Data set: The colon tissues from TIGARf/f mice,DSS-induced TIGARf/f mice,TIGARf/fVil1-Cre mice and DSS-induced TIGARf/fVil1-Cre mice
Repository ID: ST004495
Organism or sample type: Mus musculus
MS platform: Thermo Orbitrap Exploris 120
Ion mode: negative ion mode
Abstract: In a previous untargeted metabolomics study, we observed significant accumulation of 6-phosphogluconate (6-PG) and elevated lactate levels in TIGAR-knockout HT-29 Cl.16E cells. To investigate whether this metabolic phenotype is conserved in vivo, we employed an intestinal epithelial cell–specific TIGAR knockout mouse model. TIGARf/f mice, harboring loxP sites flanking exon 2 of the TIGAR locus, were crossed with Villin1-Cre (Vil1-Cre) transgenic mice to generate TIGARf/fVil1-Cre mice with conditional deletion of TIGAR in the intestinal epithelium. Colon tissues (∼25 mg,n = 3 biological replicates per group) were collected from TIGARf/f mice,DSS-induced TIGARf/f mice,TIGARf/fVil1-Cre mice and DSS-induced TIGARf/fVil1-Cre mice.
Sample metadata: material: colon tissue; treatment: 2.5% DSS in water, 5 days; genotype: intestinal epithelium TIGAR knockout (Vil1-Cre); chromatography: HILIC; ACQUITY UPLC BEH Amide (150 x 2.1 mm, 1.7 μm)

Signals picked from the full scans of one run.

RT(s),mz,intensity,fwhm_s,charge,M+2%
786,117.929,4.0e5,1,-,-
786,76.970,3.7e5,8,-,-
786,206.163,2.3e5,60,-,-
787,80.917,2.5e5,96,-,-
789,111.020,2.5e5,75,-,-
790,117.929,4.4e5,3,-,-
792,115.040,1.5e5,3,-,-
792,225.111,4.1e5,142,-,-
792,186.114,2.6e5,1,-,-
793,276.943,3.4e5,68,-,-
793,396.876,2.6e5,51,1,-
793,414.887,1.5e5,44,-,-
793,314.928,7.4e5,60,-,-
793,358.945,5.3e5,44,1,50
793,336.910,7.6e5,43,1,10
793,396.930,1.8e5,12,-,-
794,440.949,2.5e5,51,1,-
794,254.961,2.0e5,94,-,-
794,418.913,2.6e5,18,-,-
794,358.891,2.3e5,24,-,-
796,117.929,5.2e5,9,-,-
796,124.002,4.4e5,43,-,-
799,117.929,5.0e5,1,-,-
799,120.032,3.3e5,29,-,-
800,244.897,3.9e5,12,-,-
800,198.904,2.7e5,13,-,-
805,73.029,4.0e5,3,-,-
805,119.947,2.4e5,5,-,-
807,117.929,5.3e5,18,-,-
811,73.029,3.8e5,2,-,-
815,73.029,4.1e5,19,-,-
826,124.002,3.0e5,14,-,-
828,116.972,3.0e5,36,-,-
830,114.934,2.6e5,84,-,-
833,120.032,3.2e5,3,-,-
834,120.032,3.6e5,3,-,-
835,73.030,3.7e5,34,-,-
841,124.002,2.7e5,20,-,-
842,120.032,3.3e5,14,-,-
843,116.972,3.2e5,35,-,-
848,80.917,2.2e5,24,-,-
858,119.947,4.1e5,64,-,-
860,120.032,3.1e5,2,-,-
862,120.032,3.1e5,5,-,-
864,119.017,4.9e5,18,-,-
870,85.004,1.2e6,2,-,-
873,73.030,3.2e5,9,-,-
873,80.917,2.2e5,12,-,-
873,134.047,1.0e6,31,-,-
875,120.032,3.4e5,11,-,-
879,119.017,4.6e5,9,-,-
879,116.972,3.2e5,13,-,-
885,119.947,4.0e5,14,-,-
886,119.017,4.5e5,2,-,-
889,73.029,3.2e5,16,-,-
889,116.972,3.0e5,7,-,-
890,102.010,1.6e5,29,-,-
890,119.017,4.3e5,6,1,9
891,120.032,3.8e5,7,-,-
895,73.029,3.4e5,5,-,-
